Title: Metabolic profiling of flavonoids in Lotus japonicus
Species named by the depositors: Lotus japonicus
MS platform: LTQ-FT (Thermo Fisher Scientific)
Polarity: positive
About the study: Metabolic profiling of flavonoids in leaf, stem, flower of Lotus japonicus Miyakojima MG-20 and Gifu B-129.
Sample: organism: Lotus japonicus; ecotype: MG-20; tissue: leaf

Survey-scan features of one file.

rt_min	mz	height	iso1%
0.82	550.8482	1.8e4	-
0.86	249.2059	4.8e4	-
0.86	380.0320	1.9e4	-
0.87	540.6143	3.4e4	-
0.89	378.0348	6.1e4	-
0.89	1102.6580	1.3e4	-
0.96	380.0273	4.9e4	-
0.97	379.0362	3.7e4	-
1.00	266.2324	4.4e4	-
1.01	249.2059	4.7e4	-
1.08	810.3905	7.5e4	-
1.08	377.0378	5.1e4	-
1.09	376.0378	6.1e4	-
1.11	249.2058	4.5e4	-
1.12	377.0412	5.5e4	-
1.22	249.2058	4.0e4	-
1.23	810.3931	6.4e4	-
1.23	250.2082	4.8e4	-
1.25	376.0379	6.2e4	-
1.25	380.0320	2.0e4	-
1.25	235.1803	1.4e4	-
1.27	562.8422	2.9e4	-
1.35	578.3099	2.5e4	-
1.40	550.8481	1.6e4	-
1.43	266.2324	4.2e4	-
1.43	249.2058	4.1e4	-
1.44	540.9434	3.4e4	-
1.48	810.3881	7.9e4	-
1.49	540.6120	2.7e4	-
1.51	610.2707	7.0e4	-
1.53	1101.6547	1.7e4	-
1.53	550.8482	1.6e4	-
1.53	304.6404	1.4e4	-
1.55	810.3960	7.9e4	-
1.56	271.1876	2.8e4	-
1.58	378.0349	5.7e4	-
1.63	377.0435	3.7e4	-
1.64	271.1877	2.6e4	-
1.69	380.0319	1.5e4	-
1.70	1118.6811	3.3e4	-
1.70	249.2059	4.2e4	17
1.70	1101.6544	1.6e4	-
1.70	550.8485	1.6e4	-
1.72	376.0379	5.8e4	-
1.73	271.1878	2.8e4	-
1.80	1101.6544	1.6e4	-
1.82	377.0389	4.2e4	-
1.86	378.0348	4.6e4	-
1.90	378.0349	4.8e4	-
1.90	1118.6794	1.3e4	-
1.92	540.6121	1.3e4	-
1.95	380.0324	6.4e4	-
1.95	561.8317	1.6e4	28
2.02	570.3263	2.3e4	-
2.06	376.0379	5.1e4	-
2.08	561.8395	3.6e4	-
2.08	1101.6545	1.7e4	64
2.08	380.0320	1.7e4	-
2.09	266.2324	2.9e4	-
2.13	377.0436	2.9e4	-
2.16	249.2059	3.8e4	-
2.16	271.1878	2.2e4	-
2.19	266.2324	3.0e4	-
2.22	271.1877	2.0e4	-
2.25	378.0350	4.4e4	-
2.28	249.2058	3.5e4	-
2.37	610.2724	7.0e4	-
2.37	271.1877	1.9e4	-
2.39	1101.6543	1.4e4	-
2.41	376.0380	4.6e4	-
2.41	249.2059	3.6e4	-
2.45	271.1877	1.9e4	-
2.51	611.2882	1.4e4	-
2.52	378.0350	4.3e4	-
2.56	1101.6553	1.3e4	-
2.58	266.2325	3.0e4	-
2.59	249.2058	3.5e4	-
2.63	380.0320	1.3e4	-
2.68	480.9817	1.9e4	-
2.72	249.2059	3.2e4	-
2.78	1119.6761	2.2e4	-
2.78	249.2058	3.2e4	-
2.81	266.2324	2.8e4	-
2.83	561.8316	1.3e4	-
2.88	249.2058	2.7e4	25
2.95	266.2324	2.7e4	-
2.99	611.2848	1.8e4	-
3.02	249.2058	3.2e4	-
3.02	380.0321	1.4e4	-
3.11	249.2059	3.7e4	-
3.11	271.1878	1.6e4	-
3.13	266.2324	2.6e4	-
3.20	266.2324	2.5e4	-
3.25	266.2324	2.5e4	-
3.32	1125.6461	4.3e4	-
3.35	249.2059	3.1e4	-
3.35	266.2325	2.8e4	-
3.36	376.0380	4.4e4	-
3.37	377.0418	2.7e4	-
3.37	611.2890	1.9e4	-
3.38	378.0350	3.8e4	-
3.43	480.9844	1.6e4	-
3.53	266.2322	2.3e4	-
3.55	378.0349	3.4e4	-
3.55	271.1878	1.8e4	-
3.56	249.2058	3.2e4	-
3.60	266.2324	2.3e4	-
3.61	810.3868	5.1e4	-
3.61	550.8486	1.3e4	-
3.65	818.9815	1.3e4	-
3.66	271.1878	1.6e4	-
3.67	249.2059	3.0e4	-
3.72	376.0379	3.8e4	-
3.77	266.2324	2.5e4	-
3.79	610.2720	5.2e4	-
3.80	249.2059	3.2e4	-
3.83	378.0350	4.1e4	-
3.90	540.6154	1.9e4	-
3.91	266.2324	2.4e4	-
3.94	249.2058	3.0e4	-
3.94	812.9902	1.5e4	-
4.00	378.0349	4.1e4	-
4.00	266.2324	2.6e4	-
4.04	610.2739	2.8e4	-
4.06	224.1879	8.8e4	-
4.14	249.2059	3.4e4	-
4.21	249.2059	3.0e4	-
4.21	266.2324	2.6e4	-
4.25	376.0380	3.6e4	-
4.25	378.0350	3.4e4	-
4.32	378.0350	3.2e4	-
4.38	376.0379	3.5e4	-
4.39	266.2324	2.4e4	-
4.43	249.2059	3.2e4	-
4.43	1246.8530	1.4e4	64
4.47	376.0378	3.1e4	-
4.50	378.0350	3.6e4	-
4.50	623.9307	1.6e4	-
4.58	624.4323	1.4e4	60
4.60	249.2059	3.0e4	-
4.63	376.0379	3.5e4	-
4.63	266.2324	2.0e4	-
4.67	379.0362	2.4e4	-
4.69	810.3877	3.0e4	-
4.75	213.0182	1.9e4	-
4.78	333.1583	1.7e4	-
4.80	280.9928	2.3e4	-
4.80	208.0392	1.7e4	-
4.83	562.3362	3.7e4	-
4.83	280.9929	3.1e4	-
4.83	376.0380	2.6e4	-
4.86	213.0181	2.5e4	-
4.89	271.1888	9.1e4	-
4.89	280.9930	3.7e4	-
4.89	528.3842	1.9e4	-
4.91	499.8821	1.9e4	-
4.91	385.9020	1.5e4	-
4.92	213.0181	2.7e4	-
4.92	273.9544	1.4e4	-
4.94	296.9705	4.1e4	-
4.94	208.0392	3.0e4	-
4.94	515.8599	1.9e4	-
4.94	315.9411	1.9e4	-
4.94	629.8399	1.7e4	-
4.95	814.9878	3.4e4	-
4.95	1124.6811	2.8e4	-
4.95	463.4054	2.0e4	-
4.97	426.9285	3.3e4	-
4.97	818.9821	2.2e4	-
4.97	361.9493	1.5e4	-
4.98	816.9847	4.7e4	-
4.98	812.9899	2.0e4	-
4.98	273.9545	1.4e4	-
4.98	257.9771	1.3e4	-
5.00	280.9930	3.8e4	-
5.00	315.9411	2.9e4	-
5.00	478.9857	1.7e4	-
5.01	333.1582	2.4e4	-
5.03	570.8266	3.7e4	-
5.04	299.9633	4.1e4	-
5.14	213.0182	3.2e4	-
5.17	570.8265	2.9e4	-
5.17	315.9409	1.9e4	-
5.20	376.0380	1.5e4	-
5.21	296.9704	4.5e4	-
5.21	333.1582	2.3e4	-
5.23	213.0181	4.8e4	-
5.23	208.0392	2.5e4	-
5.27	385.9018	1.8e4	-
5.29	816.9850	3.4e4	-
5.30	315.9412	3.2e4	-
5.30	471.3944	2.2e4	-
5.32	213.0181	4.2e4	-
5.35	426.9285	3.4e4	-
5.35	333.1584	2.8e4	-
5.35	810.4148	2.6e4	-
5.35	463.4054	2.3e4	-
5.36	280.9930	6.0e4	-
5.36	208.0393	3.7e4	-
5.36	299.9636	2.5e4	-
5.36	610.2843	2.4e4	-
5.38	257.9772	2.6e4	-
5.45	296.9706	3.5e4	-
5.45	213.0182	3.2e4	-
5.48	208.0393	2.3e4	-
5.53	1123.6777	3.7e4	55
5.54	376.0380	1.8e4	-
5.54	810.4155	1.6e4	82
5.54	1142.6585	1.5e4	-
5.56	287.1618	5.8e4	-
5.59	274.8727	5.0e4	-
5.61	206.8858	1.7e4	-
5.61	280.8182	1.4e4	-
5.61	844.5430	1.3e4	-
5.62	684.6512	1.6e4	-
5.62	770.6113	1.5e4	-
5.62	516.7286	1.3e4	-
5.64	532.7026	4.6e4	-
5.64	364.7798	2.5e4	-
5.64	860.5172	1.9e4	-
5.64	522.6725	1.9e4	-
5.64	704.6209	1.7e4	-
5.64	778.5528	1.6e4	-
5.64	854.5717	1.5e4	-
5.64	858.5195	1.3e4	-
5.65	702.6231	4.7e4	-
5.65	534.7005	4.1e4	-
5.65	448.7412	4.0e4	-
5.65	870.5460	3.8e4	-
5.65	618.6620	3.6e4	-
5.65	784.5866	3.0e4	-
5.65	450.7390	2.7e4	-
5.65	872.5439	2.3e4	-
5.65	778.6418	2.3e4	-
5.65	776.5556	2.2e4	-
5.65	610.7189	2.1e4	-
5.65	852.5739	1.7e4	-
5.65	608.6328	1.4e4	-
5.65	748.6199	1.4e4	-
5.65	780.6402	1.4e4	-
5.65	788.5825	1.3e4	-
5.67	710.6541	5.9e4	-
5.67	544.7296	5.7e4	-
5.67	794.6156	5.1e4	-
5.67	628.6909	4.4e4	-
5.67	616.6639	3.9e4	-
5.67	786.5847	3.4e4	-
5.67	712.6520	3.4e4	-
5.67	868.5481	3.4e4	-
5.67	700.6254	3.3e4	-
5.67	526.7574	2.6e4	-
5.67	880.5753	2.5e4	-
5.67	862.6029	2.5e4	-
5.67	694.6806	2.3e4	-
5.67	442.7961	2.1e4	-
5.67	768.6127	1.7e4	-
5.67	864.6010	1.3e4	-
5.68	374.8086	8.3e4	-
5.68	626.6928	7.3e4	-
5.68	460.7681	6.2e4	-
5.68	796.6137	4.4e4	-
5.68	292.8454	4.3e4	-
5.68	878.5770	3.3e4	-
5.68	376.8067	3.0e4	-
5.70	460.8566	5.3e4	-
5.70	544.8181	5.0e4	-
5.70	712.7407	4.9e4	-
5.71	376.8954	6.5e4	-
5.73	380.9801	5.2e4	-
5.73	341.0253	4.5e4	-
5.73	550.9894	3.2e4	-
5.73	587.9316	1.4e4	-
5.75	287.1618	5.8e4	-
5.75	379.9659	1.5e4	-
5.76	399.1446	6.3e4	-
5.76	435.1146	4.1e4	-
5.76	265.1140	2.1e4	-
5.79	296.0659	1.5e4	-
5.80	418.9998	1.7e4	-
5.81	513.0985	3.4e4	-
5.81	376.0376	2.8e4	-
5.85	381.0427	5.4e4	-
5.87	591.0824	1.5e4	-
5.88	534.9507	1.5e4	-
5.89	376.0379	3.4e4	-
5.89	459.0293	2.9e4	-
5.89	569.8265	2.5e4	63
5.89	338.2535	1.3e4	-
5.90	378.0350	3.4e4	-
5.90	287.1617	3.1e4	-
5.90	707.0138	1.9e4	-
5.91	610.2842	3.6e4	-
5.92	445.0499	1.8e4	-
5.93	380.0332	4.8e4	-
5.93	609.2809	7.8e4	-
5.94	693.0364	2.0e4	-
5.94	543.1340	1.3e4	-
5.95	810.4145	4.9e4	68
5.96	1123.6761	2.6e4	87
5.98	249.0370	1.5e4	-
5.99	381.0793	1.3e4	-
6.03	1204.7948	2.2e4	85
6.09	324.1147	3.1e4	-
6.10	249.2058	1.9e4	-
6.11	1139.5988	1.9e4	-
6.21	249.2059	2.8e4	-
6.27	287.1606	2.3e4	-
6.33	1123.6328	8.5e4	-
6.33	380.0310	4.5e4	-
6.33	377.0399	2.4e4	-
6.34	249.2059	2.6e4	-
6.35	1142.6580	2.2e4	-
6.36	364.1714	5.5e4	-
6.36	307.0423	1.8e4	-
6.37	379.8920	4.8e4	-
6.37	570.3279	1.4e4	-
6.39	293.0631	4.7e4	-
6.43	287.1612	6.4e4	-
6.44	365.1066	7.6e4	-
6.44	1102.6604	1.8e4	-
6.45	364.2693	1.7e4	-
6.46	360.1496	6.7e4	-
6.47	271.1893	2.3e4	-
6.48	704.2126	5.1e4	-
6.48	458.1867	2.2e4	-
6.48	821.1646	2.1e4	-
6.49	610.2708	6.0e4	-
6.50	991.2651	3.8e4	37
6.50	723.1952	3.4e4	34
6.50	475.1768	3.3e4	-
6.50	707.2213	3.0e4	-
6.50	490.1764	2.7e4	-
6.50	667.1951	1.6e4	-
6.50	933.2236	1.6e4	-
6.50	362.0968	1.4e4	-
6.51	786.1818	6.6e4	38
6.51	746.3282	3.2e4	-
6.51	704.7147	2.6e4	-
6.51	533.1549	2.1e4	-
6.51	427.0757	1.8e4	-
6.51	769.1914	1.7e4	-
6.51	759.1629	1.5e4	-
6.54	591.1071	1.7e4	-
6.54	378.0349	3.9e4	17
6.54	323.0736	3.5e4	-
6.54	728.1766	1.9e4	-
6.57	476.1580	2.1e4	-
6.57	249.2058	2.1e4	-
6.58	379.8834	3.2e4	-
6.62	250.2094	3.1e4	-
6.64	249.2058	2.3e4	-
6.65	266.2323	1.6e4	-
6.70	570.3267	1.8e4	-
6.79	376.0380	7.9e4	-
6.79	249.2059	2.2e4	-
6.83	810.3959	3.9e4	-
6.84	551.3511	1.4e4	-
6.86	378.0349	3.6e4	-
6.86	249.2058	2.7e4	-
6.86	266.2323	1.8e4	-
6.91	609.2691	9.1e4	-
6.91	1124.6301	8.7e4	-
6.95	473.0811	3.4e4	-
6.97	376.0379	4.2e4	16
6.97	459.1018	3.1e4	-
6.97	1120.7275	1.3e4	-
6.98	249.2058	2.4e4	-
7.00	821.1963	1.8e4	-
7.05	441.1105	2.3e4	-
7.06	487.1781	5.8e4	-
7.06	340.1235	3.6e4	-
7.06	361.0529	3.2e4	-
7.06	367.1346	3.2e4	-
7.06	408.1389	3.0e4	-
7.06	662.2137	2.3e4	-
7.07	1101.6476	5.3e4	-
7.09	340.1240	2.2e4	-
7.09	338.1013	1.7e4	-
7.13	266.2325	1.5e4	-
7.19	324.2387	4.3e4	-
7.19	610.2698	4.2e4	-
7.19	611.2845	2.5e4	-
7.20	1123.6373	2.3e4	-
7.20	561.8394	2.1e4	68
7.20	366.2848	2.0e4	-
7.21	569.8264	1.9e4	-
7.21	1218.7718	1.6e4	66
7.26	551.3512	1.5e4	-
7.26	1142.6578	1.5e4	-
7.26	380.0319	1.4e4	-
7.27	1125.6831	7.1e4	-
7.27	570.3295	4.4e4	-
7.27	810.3917	3.1e4	-
7.28	249.2059	2.7e4	-
7.33	611.2861	2.5e4	-
7.37	819.9851	1.5e4	-
7.38	1124.6202	7.3e4	-
7.38	812.9667	2.4e4	-
7.39	816.9844	6.2e4	-
7.39	378.0348	5.4e4	-
